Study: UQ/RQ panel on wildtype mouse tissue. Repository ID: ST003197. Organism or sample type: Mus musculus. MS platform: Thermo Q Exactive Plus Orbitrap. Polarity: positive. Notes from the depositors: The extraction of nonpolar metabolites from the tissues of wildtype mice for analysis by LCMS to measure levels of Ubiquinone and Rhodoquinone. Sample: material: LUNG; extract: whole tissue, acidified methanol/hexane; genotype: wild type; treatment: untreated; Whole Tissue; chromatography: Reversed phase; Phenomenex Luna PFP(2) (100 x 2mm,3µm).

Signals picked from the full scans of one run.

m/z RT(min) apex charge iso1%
780.587 9.71 2.0e5 1 46
776.561 9.71 1.3e5 1 56
794.580 9.71 6.8e4 1 50
788.642 9.71 6.5e4 - -
788.621 9.76 7.8e4 - -
770.572 9.76 1.0e5 - -
756.589 9.76 9.2e4 1 48
744.559 9.76 7.8e4 1 47
773.545 9.76 6.9e4 - -
835.620 9.76 6.9e4 - -
786.614 9.76 6.8e4 1 35
702.545 9.77 1.7e5 - -
746.578 9.77 1.1e5 1 42
758.571 9.77 7.4e5 1 45
730.574 9.77 1.9e5 1 49
808.593 9.77 1.2e5 - -
768.562 9.77 1.0e5 - -
783.581 9.77 8.4e4 - -
784.589 9.77 2.4e5 1 42
796.587 9.77 1.1e5 1 47
834.614 9.77 1.2e5 - -
754.570 9.77 9.0e4 - -
729.563 9.77 6.2e4 - -
722.512 9.78 1.8e5 - -
728.561 9.78 1.3e5 - -
812.540 9.79 2.2e5 - -
838.558 9.79 2.2e5 1 43
605.550 9.79 9.1e4 1 46
836.543 9.79 4.1e5 1 53
723.516 9.79 8.6e4 - -
811.682 9.79 7.5e4 - -
651.535 9.79 6.7e4 - -
788.533 9.80 7.4e4 - -
623.504 9.80 1.2e5 - -
813.544 9.80 1.1e5 - -
764.524 9.98 9.6e5 1 48
909.547 10.02 7.6e4 - -
786.497 10.02 1.8e5 1 47
808.464 10.03 6.2e4 - -
834.601 10.07 5.6e4 - -
790.541 10.23 4.6e5 1 52
741.527 10.43 3.2e5 - -
740.524 10.45 6.8e5 - -
690.507 10.53 7.9e4 - -
811.683 10.57 5.9e4 - -
770.504 10.63 1.2e5 - -
771.508 10.65 6.5e4 - -
804.448 10.99 6.0e4 - -
746.565 11.02 7.0e4 - -
663.454 11.09 6.6e5 1 51
680.481 11.09 1.0e5 1 53
641.366 11.09 9.1e4 1 41
685.391 11.09 7.5e4 1 32
708.508 11.09 6.2e4 1 55
729.417 11.09 5.6e4 1 33
663.454 11.22 2.7e5 - -
664.459 11.23 1.4e5 - -
663.454 11.42 4.8e5 - -
680.482 11.42 6.7e4 1 43
